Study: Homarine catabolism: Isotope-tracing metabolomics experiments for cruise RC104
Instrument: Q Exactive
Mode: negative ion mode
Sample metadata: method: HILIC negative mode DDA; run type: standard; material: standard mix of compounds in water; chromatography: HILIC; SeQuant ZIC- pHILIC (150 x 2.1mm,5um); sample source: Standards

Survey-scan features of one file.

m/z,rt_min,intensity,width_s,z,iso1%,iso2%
172.070,0.71,1.1e4,12,-,-,-
211.280,0.73,5.3e4,18,-,-,-
76.987,0.73,3.6e4,17,-,-,-
104.024,0.73,2.5e4,12,-,-,-
211.067,0.73,1.7e4,22,-,-,-
100.003,0.75,1.3e4,23,-,-,-
61.008,0.75,1.2e4,23,-,-,-
248.973,0.75,1.2e4,10,-,-,-
126.030,0.75,1.2e4,24,-,-,-
212.017,0.77,4.5e4,18,-,-,-
212.133,0.77,2.3e4,11,-,-,-
117.019,0.77,1.5e4,34,-,-,-
95.060,0.77,1.5e4,28,-,-,-
117.055,0.77,1.2e4,13,-,-,-
176.082,0.79,1.6e4,27,-,-,-
61.020,0.79,1.2e4,17,-,-,-
114.901,0.82,1.9e4,47,-,-,-
400.867,0.82,1.5e4,7,-,-,-
213.058,0.84,1.4e4,7,-,-,-
95.984,0.86,1.2e4,12,-,-,-
93.045,0.86,1.1e4,18,-,-,-
190.073,0.91,2.4e4,22,-,-,-
222.157,0.91,1.3e4,50,-,-,-
173.083,0.93,5.3e4,9,-,-,-
61.036,0.93,1.5e4,14,-,-,-
112.039,0.93,1.2e4,8,-,-,-
137.046,0.93,1.1e4,27,-,-,-
112.998,0.93,1.1e4,7,-,-,-
125.899,0.95,2.3e4,50,-,-,-
312.011,0.95,1.8e4,61,-,-,-
149.060,0.97,1.2e4,27,-,-,-
184.007,0.97,1.1e4,66,-,-,-
123.901,0.99,5.3e4,51,-,-,-
211.280,0.99,4.7e4,11,-,-,-
107.933,0.99,4.3e4,29,-,-,-
134.864,0.99,1.1e4,29,-,-,-
244.906,1.01,3.8e4,98,-,-,-
121.028,1.01,2.4e4,31,-,-,-
115.002,1.01,1.2e4,10,-,-,-
171.019,1.01,1.1e4,9,-,-,-
130.930,1.04,1.7e4,25,-,-,-
98.966,1.04,1.1e4,38,-,-,-
180.957,1.06,3.1e4,119,-,-,-
132.867,1.06,2.0e4,47,-,-,-
334.896,1.06,1.7e4,119,-,-,-
139.917,1.06,1.4e4,29,-,-,-
61.026,1.08,2.1e4,51,-,-,-
61.002,1.08,1.5e4,22,-,-,-
145.970,1.08,1.3e4,6,-,-,-
294.903,1.10,3.8e4,118,-,-,-
350.870,1.10,1.5e4,25,-,-,-
211.280,1.12,4.9e4,5,-,-,-
174.066,1.12,1.5e4,13,-,-,-
156.995,1.12,1.3e4,21,-,-,-
273.917,1.12,1.1e4,9,-,-,-
212.132,1.14,3.6e4,23,-,-,-
92.928,1.14,1.5e4,14,-,-,-
213.058,1.14,1.3e4,12,-,-,-
62.993,1.14,1.3e4,37,-,-,-
121.059,1.16,1.2e4,6,-,-,-
201.077,1.16,1.2e4,14,-,-,-
61.027,1.18,1.4e4,10,-,-,-
100.039,1.21,3.9e4,19,-,-,-
94.003,1.21,2.8e4,13,-,-,-
211.067,1.21,1.6e4,17,-,-,-
61.003,1.21,1.3e4,61,-,-,-
211.914,1.23,2.9e4,6,-,-,-
212.237,1.25,5.4e4,16,-,-,-
212.017,1.25,4.0e4,41,-,-,-
162.078,1.25,3.4e4,22,-,-,-
216.088,1.25,3.3e4,17,-,-,-
339.200,1.25,2.3e4,31,-,-,-
117.045,1.25,2.0e4,17,-,-,-
114.935,1.25,2.0e4,43,-,-,-
84.044,1.25,1.9e4,20,-,-,-
117.019,1.25,1.7e4,19,-,-,-
125.899,1.25,1.7e4,8,-,-,-
196.062,1.25,1.5e4,17,-,-,-
122.071,1.25,1.4e4,13,-,-,-
204.088,1.25,1.3e4,10,-,-,-
176.082,1.25,1.2e4,22,-,-,-
474.286,1.25,1.2e4,21,-,-,-
228.088,1.25,1.1e4,10,-,-,-
216.077,1.25,1.1e4,16,-,-,-
65.997,1.27,6.8e4,26,-,-,-
76.987,1.27,6.8e4,8,-,-,-
97.039,1.27,6.7e4,13,-,-,-
108.019,1.27,6.7e4,8,-,-,-
186.078,1.27,6.6e4,14,-,-,-
108.055,1.27,6.0e4,23,-,-,-
66.009,1.27,5.5e4,11,-,-,-
134.071,1.27,5.3e4,9,-,-,-
93.008,1.27,4.8e4,10,-,-,-
175.062,1.27,4.8e4,16,-,-,-
162.066,1.27,4.7e4,16,-,-,-
177.077,1.27,4.6e4,13,-,-,-
111.019,1.27,4.5e4,31,-,-,-
173.082,1.27,4.2e4,24,-,-,-
69.008,1.27,4.0e4,9,-,-,-
135.067,1.27,3.8e4,14,-,-,-
